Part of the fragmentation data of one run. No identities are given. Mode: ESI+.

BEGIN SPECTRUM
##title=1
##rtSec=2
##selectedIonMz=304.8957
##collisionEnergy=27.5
90.977/100.0;
97.008/4.4;
164.921/2.3
END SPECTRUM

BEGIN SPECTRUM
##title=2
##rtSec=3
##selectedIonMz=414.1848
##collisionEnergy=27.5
65.982/100.0;
327.079/32.1;
65.980/19.9;
97.005/17.8;
164.921/16.5;
97.009/14.9;
369.125/10.9;
250.972/9.4;
296.201/9.2;
187.804/8.9;
145.981/8.4;
118.101/8.2;
59.086/7.6
END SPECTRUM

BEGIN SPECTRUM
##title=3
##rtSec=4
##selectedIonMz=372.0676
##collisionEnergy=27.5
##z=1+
327.079/100.0;
97.007/74.7;
98.985/60.4;
251.001/58.5;
177.123/51.9;
254.044/44.8;
349.134/43.8;
106.863/42.4;
56.008/41.8;
61.091/39.8;
114.092/39.0;
104.020/36.7
END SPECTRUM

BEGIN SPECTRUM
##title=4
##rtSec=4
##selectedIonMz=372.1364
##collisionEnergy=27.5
97.009/100.0;
327.079/96.4;
174.993/89.3;
90.977/86.2;
98.985/65.8;
109.146/39.8;
88.862/39.4;
292.273/38.8;
94.947/37.6;
146.877/33.8;
123.120/32.5
END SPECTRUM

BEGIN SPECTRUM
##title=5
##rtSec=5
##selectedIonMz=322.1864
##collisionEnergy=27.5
65.980/100.0;
65.978/40.1;
97.009/22.1;
97.005/21.7;
187.097/19.5;
157.050/16.4;
180.895/15.4;
79.961/13.5;
92.983/12.7;
73.058/12.6;
164.922/12.1;
212.199/12.0;
274.185/11.9;
84.117/11.5
END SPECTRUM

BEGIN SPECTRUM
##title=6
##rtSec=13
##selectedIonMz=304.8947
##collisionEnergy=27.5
90.977/100.0;
65.995/18.9;
97.007/5.1
END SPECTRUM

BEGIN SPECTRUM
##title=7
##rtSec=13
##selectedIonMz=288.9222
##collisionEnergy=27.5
90.977/100.0;
220.935/16.3;
97.008/2.3
END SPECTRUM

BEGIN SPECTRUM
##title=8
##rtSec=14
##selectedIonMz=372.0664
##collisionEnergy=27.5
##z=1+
65.984/100.0;
327.079/24.8;
98.985/21.9;
90.977/20.1;
97.005/16.7;
65.982/15.9;
97.009/15.3;
251.001/10.8;
82.946/10.5;
313.260/10.4;
267.813/10.3;
115.015/10.0;
77.993/9.0;
106.914/9.0
END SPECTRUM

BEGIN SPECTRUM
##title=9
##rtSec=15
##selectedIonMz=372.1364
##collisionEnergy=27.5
98.985/100.0;
174.993/98.9;
97.006/69.4;
327.079/61.5;
97.009/60.7;
90.977/57.3;
251.000/41.7;
163.020/36.1;
179.068/34.0;
167.008/33.9;
107.967/33.8;
181.985/31.2;
203.817/31.1
END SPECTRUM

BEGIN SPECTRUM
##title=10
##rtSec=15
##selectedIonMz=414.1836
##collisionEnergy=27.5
97.007/100.0;
327.079/68.2;
90.977/59.3;
164.921/48.8;
152.903/25.2;
369.127/24.6;
121.109/23.2;
403.337/23.0;
74.932/22.9;
147.945/22.1
END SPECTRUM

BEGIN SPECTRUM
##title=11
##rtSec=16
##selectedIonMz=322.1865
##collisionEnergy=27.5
97.008/100.0;
187.097/70.2;
90.977/27.0;
180.895/25.6;
218.235/24.5;
107.967/23.3;
87.964/22.6;
75.968/22.4;
156.969/21.2;
81.912/19.5;
50.987/18.5
END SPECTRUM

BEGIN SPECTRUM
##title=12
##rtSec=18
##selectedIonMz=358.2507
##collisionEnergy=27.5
91.055/100.0;
164.921/87.5;
97.007/46.1;
149.024/42.1;
215.084/33.7;
222.880/28.0;
289.930/16.6;
194.220/12.4;
180.957/11.2;
170.027/10.9;
70.097/10.8
END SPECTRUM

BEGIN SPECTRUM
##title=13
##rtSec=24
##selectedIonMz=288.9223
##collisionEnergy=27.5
90.977/100.0;
220.935/17.4;
57.071/2.9;
97.009/2.7;
97.006/2.4
END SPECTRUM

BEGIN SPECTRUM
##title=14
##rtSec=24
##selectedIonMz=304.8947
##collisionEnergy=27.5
90.977/100.0;
97.009/3.0;
97.006/2.8;
236.908/2.7
END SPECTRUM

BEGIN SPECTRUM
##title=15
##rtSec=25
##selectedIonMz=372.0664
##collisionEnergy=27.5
98.985/100.0;
97.008/90.6;
327.079/88.7;
174.993/68.9;
90.977/60.3;
312.696/42.5;
57.026/41.8;
297.301/40.4;
143.065/38.4;
235.031/37.2;
360.344/36.7;
110.963/35.1;
55.898/34.7;
63.075/32.0
END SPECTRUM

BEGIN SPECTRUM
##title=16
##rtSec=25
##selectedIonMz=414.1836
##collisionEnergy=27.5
65.986/100.0;
97.008/47.2;
90.977/46.0;
65.988/45.9;
164.921/37.3;
327.079/26.0;
387.136/17.7;
360.654/13.6;
59.003/13.4;
366.889/12.8;
207.119/12.7;
155.141/12.3;
62.075/12.0;
88.053/11.9
END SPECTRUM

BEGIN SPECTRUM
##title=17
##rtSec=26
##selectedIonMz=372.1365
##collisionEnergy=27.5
97.007/100.0;
90.977/80.2;
174.993/58.8;
98.985/45.2;
327.079/27.8;
256.719/20.1;
107.968/20.1;
158.965/18.3;
88.915/17.8;
334.010/17.6;
141.062/17.5;
195.828/16.7;
112.977/16.4;
56.893/15.6
END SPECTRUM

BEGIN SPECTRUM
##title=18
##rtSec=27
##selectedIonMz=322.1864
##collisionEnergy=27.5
65.881/100.0;
187.097/28.5;
97.009/28.1;
157.050/15.5;
257.756/9.9;
90.977/9.8;
98.093/9.5;
144.855/9.3;
162.047/8.3;
80.955/8.1;
137.183/8.0;
115.846/8.0;
54.976/7.7;
83.943/7.5
END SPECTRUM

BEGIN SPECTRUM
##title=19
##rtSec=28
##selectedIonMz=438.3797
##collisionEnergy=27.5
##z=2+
133.086/100.0;
239.149/98.6;
65.985/92.1;
89.060/68.4;
97.008/30.4;
164.921/28.3;
232.908/22.1;
177.112/12.3;
90.977/10.7;
149.118/10.5;
234.904/9.4;
302.820/8.9;
486.420/8.7;
107.967/8.4
END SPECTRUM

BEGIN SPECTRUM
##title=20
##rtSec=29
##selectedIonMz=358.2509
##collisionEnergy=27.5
164.921/100.0;
91.055/80.6;
97.007/40.1;
222.880/39.5;
149.024/37.1;
215.084/22.6;
90.977/14.9;
234.108/12.2;
191.071/12.2;
288.231/11.3;
267.300/11.1;
199.841/10.9;
92.908/10.6;
109.987/10.4
END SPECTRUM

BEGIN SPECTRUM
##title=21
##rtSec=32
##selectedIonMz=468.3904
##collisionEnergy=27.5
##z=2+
133.086/100.0;
66.400/80.7;
89.060/63.5;
283.176/61.7;
97.007/40.0;
177.113/36.3;
128.954/21.8;
80.949/19.7;
66.399/19.1;
216.923/18.5;
103.926/14.3;
444.940/14.2;
196.555/14.1;
66.393/13.8
END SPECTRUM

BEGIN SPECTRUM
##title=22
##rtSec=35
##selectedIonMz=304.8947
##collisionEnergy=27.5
90.977/100.0;
65.887/17.9;
97.007/5.7;
168.967/2.8
END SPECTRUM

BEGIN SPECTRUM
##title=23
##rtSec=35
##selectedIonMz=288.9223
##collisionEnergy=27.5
90.977/100.0;
220.935/15.5;
97.007/4.3;
57.071/2.5
END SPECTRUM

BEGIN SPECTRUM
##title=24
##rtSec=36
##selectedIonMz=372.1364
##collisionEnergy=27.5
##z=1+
97.007/100.0;
327.079/47.6;
98.985/46.8;
90.977/43.2;
174.992/41.9;
118.102/25.2;
360.070/24.2;
279.166/23.2;
146.110/21.2;
194.793/21.1;
215.193/20.8;
113.949/18.9;
65.076/18.2
END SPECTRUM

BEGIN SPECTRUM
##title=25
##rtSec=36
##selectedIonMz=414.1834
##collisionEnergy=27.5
65.988/100.0;
97.008/44.9;
65.990/38.9;
327.078/35.2;
90.977/33.9;
164.921/32.7;
102.128/14.9;
120.926/11.7;
80.948/11.6;
333.900/11.4;
233.107/11.4;
245.126/11.0
END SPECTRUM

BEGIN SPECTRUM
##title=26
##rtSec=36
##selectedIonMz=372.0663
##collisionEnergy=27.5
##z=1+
98.985/100.0;
97.006/77.4;
97.009/72.9;
251.001/69.5;
102.918/54.3;
249.264/49.7;
185.169/49.0;
107.893/48.0;
273.715/48.0;
85.939/42.0
END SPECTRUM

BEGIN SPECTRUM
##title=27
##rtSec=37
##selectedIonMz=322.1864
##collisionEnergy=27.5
65.881/100.0;
97.007/32.4;
187.097/20.2;
157.050/10.0;
164.921/8.8;
119.078/8.1;
137.943/7.2;
261.252/7.0;
89.073/6.7
END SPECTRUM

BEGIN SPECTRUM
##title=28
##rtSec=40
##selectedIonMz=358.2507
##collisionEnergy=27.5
91.055/100.0;
66.064/89.9;
164.921/49.5;
149.024/33.3;
222.880/28.2;
215.084/25.3;
97.008/23.0;
97.006/16.0;
191.071/15.0;
90.977/14.5;
232.908/11.2;
320.081/10.6;
326.714/10.0;
127.933/9.7
END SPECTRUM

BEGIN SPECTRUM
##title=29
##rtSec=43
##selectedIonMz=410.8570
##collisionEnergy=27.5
65.882/100.0;
327.079/66.3;
65.884/52.3;
97.007/49.4;
369.127/15.1;
404.105/13.6;
351.692/12.8;
267.253/11.6;
90.982/9.7
END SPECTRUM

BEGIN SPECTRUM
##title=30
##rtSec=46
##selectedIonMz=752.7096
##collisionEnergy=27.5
216.923/100.0;
226.952/96.3;
218.920/85.2;
256.821/81.7;
80.948/53.0;
254.824/44.2;
206.894/38.4;
208.891/37.6;
266.850/28.8;
264.853/27.1;
382.767/25.6;
258.818/25.3;
432.694/25.2;
198.863/23.3
END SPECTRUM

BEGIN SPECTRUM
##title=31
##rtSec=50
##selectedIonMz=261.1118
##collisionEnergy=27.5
261.112/100.0;
243.101/15.9;
82.946/7.5;
217.105/3.8;
80.949/2.9;
217.086/2.8;
135.003/2.1
END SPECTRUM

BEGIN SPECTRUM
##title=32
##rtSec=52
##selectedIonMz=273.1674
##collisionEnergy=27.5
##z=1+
273.168/100.0;
161.100/0.6
END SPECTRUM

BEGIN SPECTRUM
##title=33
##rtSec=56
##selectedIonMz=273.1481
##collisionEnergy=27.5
229.122/100.0;
74.097/82.2;
161.101/47.6;
229.141/46.3;
255.175/45.2
END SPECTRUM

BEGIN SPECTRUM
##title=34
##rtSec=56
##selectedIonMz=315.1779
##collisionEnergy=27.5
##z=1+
315.178/100.0;
80.949/50.8;
230.961/18.8;
82.946/13.4;
138.907/5.6;
97.008/3.4;
196.865/2.9;
140.904/2.7;
171.150/2.7;
297.254/2.2;
198.862/2.0;
91.055/1.6;
62.983/1.6;
154.123/1.4
END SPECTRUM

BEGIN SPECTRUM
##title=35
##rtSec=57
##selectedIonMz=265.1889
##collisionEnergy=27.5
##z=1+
265.189/100.0;
181.065/2.9;
80.949/2.1;
191.104/0.8;
73.066/0.6
END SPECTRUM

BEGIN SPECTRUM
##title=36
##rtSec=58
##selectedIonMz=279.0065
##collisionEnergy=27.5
149.024/100.0;
209.081/19.1;
57.071/18.9;
219.057/18.4;
191.071/16.4;
80.949/13.5;
59.050/8.7;
87.081/7.9;
167.034/6.1;
82.946/5.1;
233.081/4.1;
97.006/3.9;
97.009/2.9;
251.995/2.8
END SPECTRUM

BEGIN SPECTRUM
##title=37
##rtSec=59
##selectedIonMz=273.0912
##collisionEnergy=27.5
273.092/100.0;
255.176/2.7;
97.008/2.5;
74.097/2.1;
181.089/2.0;
96.922/1.3;
90.977/1.2;
188.968/1.0;
111.081/0.9;
80.949/0.9;
255.208/0.9;
95.086/0.9;
246.026/0.8;
77.954/0.8
END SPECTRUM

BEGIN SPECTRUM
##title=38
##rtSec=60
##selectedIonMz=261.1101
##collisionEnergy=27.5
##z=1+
261.111/100.0;
176.950/2.4;
82.946/2.0;
234.008/1.7;
243.102/1.7;
80.949/1.6;
97.008/1.2;
173.097/1.1;
139.073/0.6;
194.961/0.6;
109.072/0.5;
97.005/0.5;
217.085/0.5
END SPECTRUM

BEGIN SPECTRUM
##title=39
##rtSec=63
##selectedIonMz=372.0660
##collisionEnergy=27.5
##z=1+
98.985/100.0;
174.993/58.9;
251.001/20.7;
159.042/19.5;
80.949/14.2;
235.050/10.6;
97.007/9.3;
196.865/5.8;
327.008/5.5;
117.055/5.4;
89.061/4.0;
74.097/4.0;
327.079/3.9;
260.062/3.9
END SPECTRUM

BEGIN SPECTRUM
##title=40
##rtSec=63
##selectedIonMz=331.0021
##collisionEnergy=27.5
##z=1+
98.985/100.0;
159.042/20.7;
176.990/10.4;
174.993/6.8;
100.989/3.0;
116.995/2.9;
237.047/2.2
END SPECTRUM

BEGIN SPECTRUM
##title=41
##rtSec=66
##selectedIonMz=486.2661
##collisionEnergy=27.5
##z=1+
119.086/100.0;
441.208/6.6;
65.982/6.1;
80.949/4.9;
65.980/4.1;
196.866/3.8;
135.081/3.7;
120.089/2.7;
254.824/2.4
END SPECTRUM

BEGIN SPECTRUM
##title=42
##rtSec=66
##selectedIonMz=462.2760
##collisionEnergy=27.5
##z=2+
119.086/100.0;
120.089/59.1;
135.081/20.5;
121.093/13.8;
136.084/13.1;
66.032/12.7;
417.218/5.3;
97.008/4.5;
147.065/4.0;
283.144/4.0;
137.087/3.7;
80.949/3.6;
69.034/3.5;
129.055/3.4
END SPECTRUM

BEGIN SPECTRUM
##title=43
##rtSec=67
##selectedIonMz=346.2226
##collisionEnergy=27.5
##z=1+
98.985/100.0;
97.006/83.2;
97.009/44.8;
80.949/32.8;
203.108/31.1;
174.953/30.1;
290.289/27.5;
145.010/26.9;
170.194/25.7;
174.993/25.3;
59.000/25.2;
269.237/24.2;
52.068/23.4;
212.103/23.2
END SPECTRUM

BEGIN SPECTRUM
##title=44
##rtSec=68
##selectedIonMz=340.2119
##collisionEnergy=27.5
164.921/100.0;
97.007/33.5;
222.879/22.8;
80.949/22.6;
174.128/19.6;
62.982/11.2;
220.245/10.7;
98.927/10.6;
96.922/10.3;
296.021/10.3
END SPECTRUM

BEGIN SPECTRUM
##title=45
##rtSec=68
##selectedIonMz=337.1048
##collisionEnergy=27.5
337.105/100.0;
80.949/13.9;
82.946/6.0;
97.009/3.4;
97.006/2.3;
95.081/1.9;
151.908/1.8;
78.930/1.7;
278.981/1.7;
119.115/1.7;
293.142/1.7;
277.830/1.6;
57.064/1.5;
152.107/1.5
END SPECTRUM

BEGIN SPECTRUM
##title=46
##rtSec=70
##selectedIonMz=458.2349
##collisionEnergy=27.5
119.086/100.0;
65.953/75.2;
222.880/38.9;
164.921/37.0;
80.949/32.3;
224.877/24.0;
97.008/20.9;
282.835/18.1;
65.951/14.0;
96.922/12.7;
206.894/6.9;
434.505/6.8;
247.026/6.7;
414.103/6.5
END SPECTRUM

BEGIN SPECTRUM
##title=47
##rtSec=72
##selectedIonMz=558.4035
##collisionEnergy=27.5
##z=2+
89.060/100.0;
256.821/56.5;
145.123/55.5;
80.949/50.3;
133.086/46.9;
97.009/34.3;
198.863/30.4;
103.076/22.5;
254.824/21.6;
189.148/20.6;
97.006/19.9;
172.133/19.1;
258.818/18.9;
835.940/18.0
END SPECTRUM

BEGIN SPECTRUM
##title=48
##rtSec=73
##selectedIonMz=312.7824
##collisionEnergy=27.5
91.055/100.0;
80.949/83.2;
149.024/29.8;
138.907/10.2;
159.021/9.4;
209.081/6.5;
196.866/6.0;
97.008/6.0;
215.084/5.6;
59.050/4.1;
191.070/3.4;
95.086/3.0;
82.946/2.7;
65.058/2.3
END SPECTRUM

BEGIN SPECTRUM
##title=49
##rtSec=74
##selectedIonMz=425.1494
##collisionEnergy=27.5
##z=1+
425.150/100.0;
306.852/22.1;
97.006/12.9;
97.009/11.2;
89.060/10.8;
164.921/10.0;
90.977/9.2;
365.195/8.6;
80.949/8.3;
220.936/7.4;
135.993/7.1;
165.052/5.0;
142.076/4.9
END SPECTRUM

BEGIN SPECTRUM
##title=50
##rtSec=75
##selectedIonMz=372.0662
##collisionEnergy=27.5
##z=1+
80.949/100.0;
98.985/79.0;
97.009/64.0;
97.006/62.2;
327.078/40.6;
174.993/34.3;
309.898/31.8;
73.894/30.4;
113.932/29.4;
370.282/29.2;
343.995/27.9;
207.783/27.9;
104.884/27.4;
189.978/26.0
END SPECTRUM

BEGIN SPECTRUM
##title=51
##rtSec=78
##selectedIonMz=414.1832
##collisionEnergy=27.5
66.058/100.0;
66.060/89.2;
97.006/49.0;
103.076/45.6;
97.010/28.2;
80.948/25.1;
327.078/23.2;
180.895/21.5;
276.789/18.1;
82.946/17.5;
350.021/17.4;
302.809/16.1;
122.024/14.5;
112.896/14.2
END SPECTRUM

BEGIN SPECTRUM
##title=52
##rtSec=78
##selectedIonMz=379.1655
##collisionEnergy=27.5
379.166/100.0;
351.171/14.2;
97.009/12.2;
97.005/12.0;
334.132/10.8;
80.949/10.7;
164.921/10.1;
82.946/9.7;
224.167/7.6;
213.945/7.0;
82.963/6.4;
109.901/6.0;
169.136/5.8;
216.202/5.7
END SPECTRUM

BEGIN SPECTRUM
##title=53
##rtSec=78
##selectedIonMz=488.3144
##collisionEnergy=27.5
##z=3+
102.128/100.0;
226.952/19.7;
216.923/19.4;
256.821/8.8;
158.964/7.6;
254.824/7.1;
196.865/6.4;
1075.356/4.2;
425.042/4.1;
288.844/4.0;
294.879/3.9;
1305.919/3.7;
1414.266/3.7;
269.513/3.6
END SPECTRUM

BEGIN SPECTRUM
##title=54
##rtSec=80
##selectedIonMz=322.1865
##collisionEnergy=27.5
80.949/100.0;
97.006/98.6;
249.097/82.8;
187.097/73.4;
304.227/69.5;
59.050/58.5;
305.211/48.9;
164.921/47.8;
97.009/47.4;
91.011/45.8;
203.217/44.9;
53.033/44.6;
212.073/43.9
END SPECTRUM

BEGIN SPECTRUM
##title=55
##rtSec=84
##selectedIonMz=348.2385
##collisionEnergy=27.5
164.921/100.0;
222.880/33.9;
97.008/18.1;
82.946/15.0;
97.005/12.5;
293.754/10.6;
89.076/9.2;
52.917/9.0;
242.236/9.0;
312.670/9.0;
61.057/8.5;
127.918/8.1;
52.042/7.7
END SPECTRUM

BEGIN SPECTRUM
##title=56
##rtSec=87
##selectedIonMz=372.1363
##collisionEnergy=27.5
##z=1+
327.078/100.0;
97.008/85.4;
174.993/81.3;
98.985/47.6;
82.946/37.8;
90.977/32.7;
211.858/30.7;
219.858/27.0;
88.957/26.0;
86.053/25.1
END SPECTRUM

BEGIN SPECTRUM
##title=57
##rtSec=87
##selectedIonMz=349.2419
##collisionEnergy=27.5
164.921/100.0;
222.879/45.9;
82.946/15.2;
80.949/12.5;
97.006/9.2;
96.922/8.0;
90.977/7.6;
338.233/5.5;
341.331/5.2;
151.190/5.1;
70.904/4.6;
291.108/4.6;
135.136/4.5;
121.851/4.2
END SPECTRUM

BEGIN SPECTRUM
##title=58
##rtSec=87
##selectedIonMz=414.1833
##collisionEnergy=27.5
327.079/100.0;
90.977/80.6;
97.008/72.8;
80.949/55.2;
180.895/41.4;
97.005/39.9;
82.946/35.9;
369.127/35.1;
53.050/29.3;
146.986/29.0;
92.098/27.3
END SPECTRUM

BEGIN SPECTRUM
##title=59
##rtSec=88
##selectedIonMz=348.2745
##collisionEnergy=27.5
164.921/100.0;
222.880/24.0;
96.922/13.2;
97.006/11.7;
97.009/10.5;
80.949/8.7;
82.946/8.6;
91.055/6.9;
90.977/6.1;
333.715/5.5;
160.016/5.2;
60.940/5.1;
94.126/5.0
END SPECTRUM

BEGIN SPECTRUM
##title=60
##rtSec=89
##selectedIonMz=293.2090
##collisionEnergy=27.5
293.209/100.0;
164.921/68.3;
101.060/28.2;
224.876/12.8;
97.008/11.5;
166.917/10.3;
80.949/5.1;
237.149/4.4;
123.849/4.2;
57.071/3.9;
138.101/3.8;
180.826/3.7;
166.995/3.6;
158.970/3.6
END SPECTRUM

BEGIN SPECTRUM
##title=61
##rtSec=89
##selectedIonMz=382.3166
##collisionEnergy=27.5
80.949/100.0;
164.921/90.3;
59.050/74.5;
97.009/47.6;
97.006/46.9;
82.946/41.7;
166.834/30.2;
321.807/28.2;
101.097/27.9;
57.071/26.6;
65.906/24.5;
201.250/24.2;
111.045/23.7
END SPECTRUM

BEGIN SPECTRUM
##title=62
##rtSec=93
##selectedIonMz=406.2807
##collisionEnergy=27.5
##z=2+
66.368/100.0;
164.921/88.3;
222.880/85.1;
66.366/30.7;
97.009/29.2;
80.949/25.6;
97.006/23.3;
185.082/22.8;
280.839/22.5;
129.019/18.0;
757.705/17.1;
220.936/16.5;
127.829/13.4;
261.274/13.4
END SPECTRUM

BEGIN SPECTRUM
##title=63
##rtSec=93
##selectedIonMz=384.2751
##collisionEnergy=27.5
237.113/100.0;
195.138/54.2;
97.007/44.4;
164.921/43.6;
283.155/34.6;
209.118/23.0;
80.949/22.9;
103.076/19.8;
293.175/17.8;
149.163/13.2;
111.999/12.8;
179.779/12.3;
125.944/11.3
END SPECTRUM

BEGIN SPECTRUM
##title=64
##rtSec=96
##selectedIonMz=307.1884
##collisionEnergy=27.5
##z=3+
164.921/100.0;
307.189/66.1;
66.397/14.0;
180.895/7.1;
97.006/4.9;
66.398/4.5;
289.216/4.3;
90.977/2.6;
261.150/2.5;
220.178/2.3;
656.963/2.2;
367.766/2.2;
191.244/2.1;
80.949/2.1
END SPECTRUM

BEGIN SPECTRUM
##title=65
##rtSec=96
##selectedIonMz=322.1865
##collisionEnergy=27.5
65.961/100.0;
97.007/52.4;
65.959/41.5;
97.010/24.6;
187.097/18.4;
80.948/15.3;
237.934/14.6;
258.185/14.5;
115.076/14.3;
62.072/13.4;
277.756/13.2;
216.204/12.7;
137.885/12.5;
87.071/12.4
END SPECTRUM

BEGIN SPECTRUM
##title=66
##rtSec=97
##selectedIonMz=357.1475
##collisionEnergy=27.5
357.148/100.0;
90.977/23.0;
220.935/17.6;
164.921/8.0;
97.007/7.7;
180.895/5.4;
288.924/3.9;
196.904/3.1;
248.288/3.1;
246.872/2.8;
68.982/2.8
END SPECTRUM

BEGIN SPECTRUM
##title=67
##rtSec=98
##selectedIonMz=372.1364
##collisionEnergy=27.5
66.065/100.0;
66.063/57.9;
97.008/46.0;
60.082/41.8;
97.006/25.4;
174.993/24.6;
98.985/24.2;
90.977/22.9;
82.946/16.2;
327.078/16.2;
81.884/15.6;
108.028/14.3;
224.267/13.9;
195.905/13.9
END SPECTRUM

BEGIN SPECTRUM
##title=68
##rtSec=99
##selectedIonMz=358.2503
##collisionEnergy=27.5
91.055/100.0;
149.024/59.9;
205.086/4.8;
209.081/4.4;
191.070/3.8;
97.007/3.0;
187.181/2.9;
170.155/2.0
END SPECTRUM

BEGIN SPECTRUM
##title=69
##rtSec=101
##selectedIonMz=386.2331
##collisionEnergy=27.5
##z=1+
74.097/100.0;
327.079/9.4;
97.006/6.0;
164.921/5.9;
80.949/5.3;
232.909/4.6;
97.009/3.7;
348.695/2.9;
284.047/2.5;
135.087/2.5;
75.034/2.5;
270.046/2.4;
74.919/2.4;
198.892/2.3
END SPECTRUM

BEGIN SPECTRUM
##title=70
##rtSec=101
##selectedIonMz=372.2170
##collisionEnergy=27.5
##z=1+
60.082/100.0;
66.058/39.8;
97.008/18.7;
66.056/17.0;
98.985/11.0;
90.977/9.9;
107.071/9.1;
326.215/7.7;
327.079/7.5;
174.992/5.2;
217.900/4.9;
140.021/4.8;
133.063/4.2
END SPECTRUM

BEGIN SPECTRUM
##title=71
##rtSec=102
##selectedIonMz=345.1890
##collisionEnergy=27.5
82.946/100.0;
80.948/86.0;
91.055/75.0;
97.007/71.0;
90.977/63.2;
149.024/45.0;
92.058/33.4;
164.921/31.5;
150.027/21.3;
298.311/18.4;
52.978/15.9;
97.010/15.7;
175.212/15.5;
99.007/15.4
END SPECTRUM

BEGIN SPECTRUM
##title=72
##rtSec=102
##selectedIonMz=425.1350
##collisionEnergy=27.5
357.148/100.0;
66.029/35.7;
220.935/18.8;
90.977/17.6;
306.853/12.5;
97.008/11.2;
357.126/6.6;
288.923/6.5;
66.027/5.7;
164.921/5.5;
80.948/3.7;
324.668/3.6;
168.969/3.4;
228.142/3.4
END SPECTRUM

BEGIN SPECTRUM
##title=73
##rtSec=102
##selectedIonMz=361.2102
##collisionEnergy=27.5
164.921/100.0;
129.019/90.8;
185.081/68.1;
224.876/41.3;
97.006/28.5;
166.917/14.5;
245.138/12.8;
232.908/12.3;
97.009/12.0;
96.922/11.5;
80.948/11.1;
90.977/10.9;
344.101/10.4
END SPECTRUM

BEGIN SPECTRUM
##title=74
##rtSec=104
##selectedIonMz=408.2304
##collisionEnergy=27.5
251.047/100.0;
195.123/46.9;
89.060/37.2;
164.921/30.4;
133.086/29.5;
311.105/20.8;
97.006/13.4;
80.949/13.0;
336.734/10.8;
222.880/9.0;
97.009/8.7;
131.924/8.7;
280.952/8.6;
181.062/8.4
END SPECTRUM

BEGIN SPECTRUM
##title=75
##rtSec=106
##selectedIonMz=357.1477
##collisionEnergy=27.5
357.148/100.0;
90.977/29.3;
220.935/20.7;
97.007/9.1;
175.016/3.9;
164.921/3.5;
343.882/3.3;
299.799/3.0;
80.948/2.9;
256.940/2.9;
121.147/2.9;
233.910/2.7;
189.808/2.7;
173.109/2.5
END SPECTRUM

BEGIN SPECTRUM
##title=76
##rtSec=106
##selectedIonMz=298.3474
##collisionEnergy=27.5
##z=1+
298.347/100.0;
164.921/3.3;
97.006/2.9;
180.895/2.1;
280.236/1.8;
87.045/1.6;
107.086/1.5;
194.149/1.4;
99.075/1.4;
90.978/1.3;
79.954/1.3;
263.202/1.3;
172.068/1.3;
98.985/1.2
END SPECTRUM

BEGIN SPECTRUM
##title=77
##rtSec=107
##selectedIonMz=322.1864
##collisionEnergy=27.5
97.007/100.0;
208.134/48.9;
187.096/25.2;
208.894/23.3;
180.896/21.9;
69.032/21.4;
89.060/21.2;
138.173/20.4;
96.011/19.2;
295.354/18.8;
141.989/17.1
END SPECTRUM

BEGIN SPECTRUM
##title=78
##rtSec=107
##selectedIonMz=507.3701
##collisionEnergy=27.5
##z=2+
133.086/100.0;
89.060/91.5;
177.113/55.6;
71.086/21.2;
97.007/20.8;
85.102/16.4;
306.853/16.1;
149.118/14.1;
371.164/11.8;
87.045/8.7;
969.914/8.3;
782.981/8.1;
480.487/8.0;
581.664/7.5
END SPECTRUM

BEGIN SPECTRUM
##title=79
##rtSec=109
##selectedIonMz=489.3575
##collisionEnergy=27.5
97.008/100.0;
90.977/87.3;
216.923/79.2;
80.949/78.5;
158.964/56.1;
226.952/54.6;
364.343/34.1;
306.853/31.1;
482.501/24.2;
115.949/22.3;
324.025/22.1;
346.191/22.0;
371.674/20.8;
421.464/20.7
END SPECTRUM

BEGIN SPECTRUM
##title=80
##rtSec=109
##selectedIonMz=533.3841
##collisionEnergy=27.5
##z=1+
363.311/100.0;
408.369/76.7;
133.086/56.6;
97.008/42.1;
232.778/27.2;
321.135/21.9;
85.912/20.8;
250.062/20.5;
89.061/19.8;
51.012/18.7
END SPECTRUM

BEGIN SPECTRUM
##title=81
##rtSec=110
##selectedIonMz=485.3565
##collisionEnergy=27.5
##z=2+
133.086/100.0;
89.060/83.4;
177.112/39.2;
71.086/17.1;
221.139/14.0;
85.102/13.1;
124.081/11.8;
199.126/10.8;
164.921/9.6;
265.165/9.2;
102.068/9.1;
97.009/8.9;
107.071/7.6;
149.118/7.4
END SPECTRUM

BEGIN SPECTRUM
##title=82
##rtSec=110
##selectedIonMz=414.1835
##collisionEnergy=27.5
327.078/100.0;
97.008/75.7;
164.921/48.7;
80.949/48.1;
90.977/45.1;
363.981/37.8;
357.116/37.4;
369.127/35.3;
371.014/35.1;
407.680/34.6;
334.842/33.7;
82.946/33.7;
373.797/32.3;
102.128/32.2
END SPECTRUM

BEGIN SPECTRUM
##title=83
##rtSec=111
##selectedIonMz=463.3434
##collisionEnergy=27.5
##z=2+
133.086/100.0;
89.060/80.9;
177.113/38.5;
66.201/37.7;
71.086/25.2;
85.102/15.3;
149.118/15.1;
199.126/9.0;
87.045/8.2;
97.006/8.1;
97.009/7.5;
221.139/7.2;
155.099/6.7;
164.921/6.7
END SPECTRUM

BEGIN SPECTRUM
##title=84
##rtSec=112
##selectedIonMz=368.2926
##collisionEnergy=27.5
102.128/100.0;
164.921/42.9;
232.908/18.3;
97.008/7.8;
101.060/4.7;
318.846/4.5;
60.082/3.7;
150.056/3.0;
109.096/2.9;
64.087/2.7;
133.942/2.6;
182.831/2.6
END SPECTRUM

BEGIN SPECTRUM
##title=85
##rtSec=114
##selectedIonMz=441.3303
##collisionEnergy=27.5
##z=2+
133.086/100.0;
89.060/86.1;
177.113/34.4;
71.086/32.4;
66.398/32.0;
90.977/31.5;
85.102/19.4;
158.965/16.0;
221.139/11.5;
149.118/11.0;
87.045/8.6;
155.099/8.6;
97.006/8.6;
107.071/6.9
END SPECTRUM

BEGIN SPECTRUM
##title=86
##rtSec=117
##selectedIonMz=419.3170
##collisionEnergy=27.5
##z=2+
89.060/100.0;
133.086/98.7;
177.112/40.4;
97.006/33.1;
71.086/30.1;
85.102/23.1;
149.118/14.9;
221.139/12.0;
164.921/11.2;
102.068/10.2;
90.977/10.0;
222.880/9.8;
87.045/9.1;
155.100/8.9
END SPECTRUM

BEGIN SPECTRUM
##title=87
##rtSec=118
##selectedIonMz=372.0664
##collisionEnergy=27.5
269.267/100.0;
268.264/25.0;
174.992/17.8;
98.985/15.1;
97.009/12.0;
327.078/9.1;
97.006/9.0;
90.977/6.4;
115.872/5.9;
316.178/5.9;
117.956/5.7;
269.127/5.4;
133.895/5.1;
139.061/5.0
END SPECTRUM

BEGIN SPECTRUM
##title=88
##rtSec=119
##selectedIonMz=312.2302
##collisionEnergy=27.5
98.985/100.0;
155.047/28.0;
97.007/21.1;
159.042/19.2;
211.110/16.3;
215.105/7.3;
267.173/6.0;
107.967/6.0;
73.029/5.1;
228.820/4.1;
90.977/3.8;
57.071/3.5;
251.871/3.2;
297.692/3.0
END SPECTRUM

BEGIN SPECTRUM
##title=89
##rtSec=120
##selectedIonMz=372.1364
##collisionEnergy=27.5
269.267/100.0;
327.079/29.6;
174.992/26.3;
98.985/21.7;
97.006/14.8;
90.977/14.1;
268.264/12.3;
241.285/10.1;
164.921/9.9;
286.839/9.8;
234.083/9.7;
128.831/8.0
END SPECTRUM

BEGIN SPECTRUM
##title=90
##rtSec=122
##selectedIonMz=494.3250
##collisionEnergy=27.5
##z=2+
184.074/100.0;
232.908/3.6;
290.867/2.8;
164.921/2.7;
97.008/2.3;
222.879/2.1
END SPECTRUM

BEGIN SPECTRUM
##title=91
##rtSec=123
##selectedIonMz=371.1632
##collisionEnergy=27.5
371.164/100.0;
268.264/57.9;
97.007/14.7;
164.921/10.5;
129.055/3.2;
329.211/3.1;
298.026/3.0;
270.290/2.9;
311.239/2.7;
90.977/2.7;
166.917/2.7;
212.270/2.6;
153.114/2.6;
347.685/2.6
END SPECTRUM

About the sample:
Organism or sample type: Homo sapiens
MS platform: Thermo Q Exactive Orbitrap
Study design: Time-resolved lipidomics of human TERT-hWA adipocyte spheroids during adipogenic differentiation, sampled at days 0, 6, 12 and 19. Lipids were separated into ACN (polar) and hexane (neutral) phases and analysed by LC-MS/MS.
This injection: extract: ACN phase; time: day 12; treatment: adipogenic differentiation cocktail; method: ACN phase; reversed phase C18; positive mode; material: Adipocyte spheroids; strain: TERT-hWA
Data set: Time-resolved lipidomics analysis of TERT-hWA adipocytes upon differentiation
